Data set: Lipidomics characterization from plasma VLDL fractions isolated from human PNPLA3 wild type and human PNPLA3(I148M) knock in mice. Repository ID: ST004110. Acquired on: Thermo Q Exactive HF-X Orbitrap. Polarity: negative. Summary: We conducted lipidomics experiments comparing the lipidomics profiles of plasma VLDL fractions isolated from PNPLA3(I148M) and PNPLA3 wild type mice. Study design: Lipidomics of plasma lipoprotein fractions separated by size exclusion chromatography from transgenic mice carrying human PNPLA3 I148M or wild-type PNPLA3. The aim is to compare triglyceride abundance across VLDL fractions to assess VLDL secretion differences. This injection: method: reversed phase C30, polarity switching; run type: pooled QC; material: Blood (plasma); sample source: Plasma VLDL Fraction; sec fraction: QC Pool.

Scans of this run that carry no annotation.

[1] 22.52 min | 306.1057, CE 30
61.987 = 100
102.956 = 14
158.866 = 5
212.019 = 5

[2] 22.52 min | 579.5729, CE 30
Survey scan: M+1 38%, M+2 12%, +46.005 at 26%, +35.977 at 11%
59.013 = 70
91.021 = 23
153.104 = 14
180.978 = 14
213.082 = 24
213.094 = 71
229.205 = 14
269.786 = 13
394.991 = 14
395.787 = 16
511.473 = 18
535.549 = 16
546.095 = 16
549.562 = 24
579.571 = 100

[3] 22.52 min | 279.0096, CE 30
75.008 = 2
128.009 = 100
215.115 = 12
222.144 = 2
236.916 = 4
243.109 = 11

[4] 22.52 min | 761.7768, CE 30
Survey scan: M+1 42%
59.013 = 31
61.987 = 100
62.922 = 7
80.916 = 9
112.985 = 6
113.956 = 7
122.069 = 6
319.844 = 7
321.174 = 6
652.904 = 9
702.609 = 8
709.851 = 7

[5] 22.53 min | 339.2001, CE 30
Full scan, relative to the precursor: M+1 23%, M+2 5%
81.114 = 2
90.876 = 2
96.056 = 2
119.871 = 2
128.009 = 4
139.870 = 2
209.055 = 2
217.065 = 2
339.200 = 100

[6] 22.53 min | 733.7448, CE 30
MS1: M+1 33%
59.013 = 100
60.972 = 21
61.896 = 20
91.021 = 19
111.846 = 17
115.924 = 20
273.786 = 18
381.444 = 25
410.785 = 21
497.229 = 21
505.932 = 22
532.426 = 18
643.399 = 20
698.090 = 19
701.360 = 31
733.745 = 30

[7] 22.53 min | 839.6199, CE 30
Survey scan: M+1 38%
59.999 = 11
71.035 = 12
100.933 = 50
115.920 = 72
139.006 = 39
143.149 = 13
158.975 = 63
210.253 = 99
210.266 = 100
227.987 = 12
272.928 = 14
349.163 = 12
452.675 = 13
468.698 = 14

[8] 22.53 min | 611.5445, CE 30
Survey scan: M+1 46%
91.021 = 95
93.017 = 100
133.068 = 37
139.126 = 21
190.867 = 21
210.203 = 20
210.218 = 24
210.238 = 73
210.258 = 95
318.023 = 22
355.853 = 21
519.516 = 55
590.499 = 21

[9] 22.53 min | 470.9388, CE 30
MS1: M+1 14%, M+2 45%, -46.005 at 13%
61.980 = 20
71.915 = 21
73.948 = 22
91.021 = 89
93.017 = 33
127.971 = 21
128.009 = 18
130.978 = 22
348.266 = 24
379.359 = 100
396.366 = 23

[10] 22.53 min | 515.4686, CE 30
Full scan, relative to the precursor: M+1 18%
61.910 = 61
89.104 = 56
111.074 = 54
115.977 = 63
197.995 = 57
269.738 = 59
311.169 = 100
317.004 = 60
331.674 = 59
332.109 = 75
424.799 = 61
454.905 = 62
466.938 = 58

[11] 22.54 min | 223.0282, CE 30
139.006 = 5
155.001 = 3
162.893 = 3
165.195 = 2
201.148 = 2
223.028 = 100

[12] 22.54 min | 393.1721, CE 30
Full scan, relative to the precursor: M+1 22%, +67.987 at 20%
63.963 = 4
140.966 = 4
325.150 = 4
325.184 = 100
354.018 = 4

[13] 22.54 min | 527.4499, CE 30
63.946 = 9
64.097 = 9
91.021 = 63
93.000 = 15
93.017 = 100
138.162 = 9
232.899 = 10
262.764 = 11
342.184 = 9
435.421 = 75
507.460 = 27

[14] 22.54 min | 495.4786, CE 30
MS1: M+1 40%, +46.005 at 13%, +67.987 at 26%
51.010 = 4
55.965 = 4
59.013 = 64
67.954 = 4
87.110 = 4
96.000 = 4
197.851 = 4
210.895 = 51
236.749 = 4
240.922 = 4
449.474 = 7
451.453 = 23
454.184 = 5
465.467 = 31
486.096 = 5
495.478 = 100

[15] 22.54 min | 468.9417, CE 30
51.054 = 31
59.013 = 100
91.021 = 35
112.985 = 64
190.879 = 32
227.158 = 32
390.028 = 34
411.195 = 34

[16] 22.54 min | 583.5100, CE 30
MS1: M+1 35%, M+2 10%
91.021 = 100
93.000 = 17
93.017 = 72
114.098 = 12
119.049 = 12
133.068 = 14
257.971 = 12
311.169 = 14
327.734 = 10
403.909 = 14
491.483 = 64
563.526 = 17

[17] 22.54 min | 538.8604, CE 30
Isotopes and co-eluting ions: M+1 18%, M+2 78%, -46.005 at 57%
59.013 = 54
91.021 = 23
210.779 = 100
210.791 = 22
297.215 = 9
299.156 = 11
302.901 = 10
419.945 = 11
479.395 = 12
508.518 = 14
523.455 = 25
531.915 = 10
535.146 = 12

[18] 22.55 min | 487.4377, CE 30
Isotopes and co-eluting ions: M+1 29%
59.999 = 24
64.097 = 26
65.911 = 26
88.923 = 26
210.760 = 100
210.781 = 90
231.183 = 27
283.946 = 28
323.711 = 30
442.324 = 35
459.330 = 26
470.664 = 28

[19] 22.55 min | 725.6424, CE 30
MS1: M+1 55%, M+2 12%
113.911 = 11
129.964 = 11
185.884 = 12
210.794 = 45
210.807 = 100
471.653 = 11
701.079 = 13

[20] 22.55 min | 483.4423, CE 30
51.920 = 6
59.013 = 8
61.985 = 5
75.008 = 7
91.021 = 17
129.001 = 6
144.085 = 6
240.903 = 6
260.315 = 6
423.276 = 6
442.020 = 7
467.392 = 16
483.443 = 100

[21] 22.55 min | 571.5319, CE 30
76.877 = 8
91.021 = 20
210.082 = 8
210.231 = 15
210.240 = 100
210.253 = 40
250.018 = 9
383.830 = 8
393.940 = 9

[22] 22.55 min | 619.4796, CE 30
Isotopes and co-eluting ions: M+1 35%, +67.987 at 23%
86.971 = 15
97.065 = 14
121.152 = 17
154.199 = 14
210.209 = 22
210.228 = 100
210.247 = 43
305.680 = 16
387.207 = 15
470.724 = 20
551.541 = 24

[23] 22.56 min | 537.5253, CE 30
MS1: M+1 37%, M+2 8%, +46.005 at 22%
59.013 = 100
76.058 = 6
78.880 = 6
91.021 = 12
96.038 = 8
170.926 = 7
198.764 = 7
219.903 = 7
249.993 = 8
258.231 = 7
314.662 = 8
402.358 = 8
493.498 = 8
507.515 = 30
537.525 = 80

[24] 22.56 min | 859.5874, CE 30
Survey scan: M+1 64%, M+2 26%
88.876 = 4
100.933 = 68
107.997 = 5
115.920 = 100
143.871 = 4
158.975 = 76
203.010 = 4
210.238 = 78
232.939 = 4
438.115 = 6
709.233 = 5
725.052 = 5

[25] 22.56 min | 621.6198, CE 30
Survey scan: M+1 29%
59.013 = 96
73.041 = 18
91.021 = 54
311.854 = 21
336.313 = 21
621.619 = 100

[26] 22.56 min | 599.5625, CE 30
64.018 = 44
72.097 = 50
73.993 = 49
91.021 = 100
206.194 = 47
324.002 = 48
355.715 = 55
397.404 = 59
493.529 = 50

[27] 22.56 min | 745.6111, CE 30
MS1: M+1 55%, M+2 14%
61.987 = 48
193.943 = 25
214.108 = 28
238.195 = 30
381.854 = 32
544.728 = 35
699.605 = 100

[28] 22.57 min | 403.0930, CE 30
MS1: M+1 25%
71.095 = 13
78.952 = 15
81.938 = 15
100.933 = 62
115.920 = 100
147.810 = 14
158.975 = 90
184.808 = 14
342.091 = 15
377.929 = 15

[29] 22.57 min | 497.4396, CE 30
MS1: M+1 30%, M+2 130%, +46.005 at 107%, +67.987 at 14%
51.905 = 11
59.013 = 13
75.008 = 16
91.021 = 85
114.074 = 9
146.969 = 10
155.031 = 11
231.889 = 11
257.210 = 10
268.153 = 12
271.001 = 11
308.190 = 11
435.292 = 13
481.408 = 100

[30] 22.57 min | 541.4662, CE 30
75.902 = 9
91.021 = 100
93.000 = 11
93.017 = 11
96.006 = 8
256.826 = 9
256.907 = 8
292.704 = 8
333.874 = 7
419.907 = 8
436.045 = 9
448.180 = 8
449.436 = 61
473.286 = 9

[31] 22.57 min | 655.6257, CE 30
91.021 = 100
176.118 = 60
176.127 = 50
427.829 = 57

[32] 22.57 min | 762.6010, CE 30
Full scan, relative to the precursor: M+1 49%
59.013 = 3
61.987 = 100

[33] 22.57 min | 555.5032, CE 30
88.038 = 5
91.021 = 38
93.017 = 34
198.983 = 6
206.222 = 5
208.803 = 4
350.286 = 5
463.452 = 40
535.494 = 9
537.644 = 5
539.464 = 5
555.498 = 100

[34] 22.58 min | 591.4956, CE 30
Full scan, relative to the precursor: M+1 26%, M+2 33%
59.038 = 7
85.097 = 10
86.000 = 9
110.941 = 8
127.022 = 8
128.083 = 7
130.172 = 8
163.877 = 8
210.218 = 39
210.231 = 100
223.121 = 9
225.184 = 8
242.938 = 8
292.815 = 8
381.352 = 9
393.667 = 8
424.489 = 9
523.509 = 11

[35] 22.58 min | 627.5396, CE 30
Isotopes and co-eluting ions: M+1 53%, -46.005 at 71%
51.059 = 17
91.021 = 27
93.032 = 16
110.016 = 16
210.214 = 100
210.232 = 47
366.386 = 18
412.419 = 18
444.536 = 17

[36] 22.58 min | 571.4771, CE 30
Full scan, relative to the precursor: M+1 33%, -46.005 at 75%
59.934 = 33
91.021 = 100
116.115 = 40
203.935 = 35
227.091 = 38
228.745 = 37
263.900 = 33
269.290 = 39
340.352 = 38
451.748 = 41

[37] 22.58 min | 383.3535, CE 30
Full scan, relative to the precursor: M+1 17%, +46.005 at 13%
59.013 = 38
178.996 = 9
325.185 = 28
333.739 = 9
383.353 = 100

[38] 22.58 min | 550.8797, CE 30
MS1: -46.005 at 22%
59.013 = 100
61.986 = 54
91.021 = 64
123.155 = 64
242.241 = 59
255.246 = 61
258.287 = 56
293.237 = 62
521.529 = 76

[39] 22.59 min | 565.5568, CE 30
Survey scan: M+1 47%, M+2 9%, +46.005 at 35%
58.021 = 8
59.013 = 100
61.923 = 7
61.983 = 8
68.029 = 8
91.021 = 19
92.900 = 9
94.090 = 10
95.004 = 9
221.782 = 8
350.329 = 9
407.670 = 9
481.409 = 11
503.852 = 10
535.547 = 39
565.557 = 71

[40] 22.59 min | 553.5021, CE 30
89.894 = 11
91.021 = 100
93.000 = 19
100.095 = 10
114.918 = 11
151.920 = 13
219.764 = 10
279.093 = 11
537.471 = 78

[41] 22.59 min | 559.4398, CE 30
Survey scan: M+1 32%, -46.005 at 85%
81.996 = 14
210.965 = 100
210.978 = 65

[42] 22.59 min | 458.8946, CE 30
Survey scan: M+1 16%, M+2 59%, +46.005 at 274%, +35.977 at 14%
91.958 = 25
137.123 = 27
208.257 = 23
210.955 = 100
210.976 = 45
262.127 = 25

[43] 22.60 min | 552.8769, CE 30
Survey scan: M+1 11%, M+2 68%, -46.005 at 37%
59.013 = 86
62.010 = 28
69.051 = 23
91.021 = 100
111.997 = 26
153.852 = 25
178.209 = 27
181.178 = 23
225.044 = 24
291.926 = 24
314.859 = 26
381.403 = 24
410.933 = 25
416.882 = 28
522.533 = 38
537.471 = 68

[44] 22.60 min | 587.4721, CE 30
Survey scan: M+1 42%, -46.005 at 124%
54.370 = 23
70.800 = 19
77.387 = 20
78.689 = 22
82.917 = 19
109.822 = 22
118.264 = 22
127.841 = 22
155.590 = 26
164.340 = 25
210.312 = 100
210.331 = 72
210.350 = 23
214.564 = 41
214.574 = 69
292.658 = 21
294.519 = 22
302.596 = 56

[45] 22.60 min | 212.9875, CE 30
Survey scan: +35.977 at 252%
61.987 = 4
118.923 = 2
128.009 = 100
152.985 = 2
168.989 = 4
210.811 = 12

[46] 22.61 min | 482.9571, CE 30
59.013 = 100
91.021 = 35
245.964 = 19
321.190 = 19
427.764 = 21
452.454 = 27
453.459 = 19
467.392 = 37

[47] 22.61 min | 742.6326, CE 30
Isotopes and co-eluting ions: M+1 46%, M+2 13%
61.987 = 100
74.036 = 4
116.122 = 4
159.074 = 4
186.093 = 6
199.891 = 4
251.959 = 4
261.775 = 5
408.257 = 4
452.310 = 4
468.420 = 4
509.657 = 4
683.808 = 4
724.431 = 5

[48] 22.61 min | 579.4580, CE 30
59.013 = 100
70.054 = 21
83.961 = 23
91.021 = 39
116.035 = 23
156.822 = 23
274.817 = 25
298.125 = 23
500.397 = 23
549.561 = 40

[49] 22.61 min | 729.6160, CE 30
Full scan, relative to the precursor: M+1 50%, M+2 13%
60.047 = 52
70.078 = 41
82.005 = 45
91.106 = 45
128.009 = 43
130.093 = 43
190.027 = 42
270.253 = 49
297.325 = 54
339.211 = 51
433.965 = 47
449.906 = 49
462.662 = 48
506.731 = 50
662.170 = 51
683.610 = 100

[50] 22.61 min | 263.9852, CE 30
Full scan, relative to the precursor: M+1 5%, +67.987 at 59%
61.987 = 6
128.009 = 100
195.997 = 4
212.954 = 3
212.966 = 8

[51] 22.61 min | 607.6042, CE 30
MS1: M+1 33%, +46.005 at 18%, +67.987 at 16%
59.013 = 54
61.987 = 14
86.974 = 9
91.021 = 20
94.928 = 10
131.929 = 9
171.016 = 10
196.060 = 11
210.917 = 100
334.274 = 11
399.037 = 11
420.315 = 11
539.506 = 11
603.127 = 11
607.604 = 75
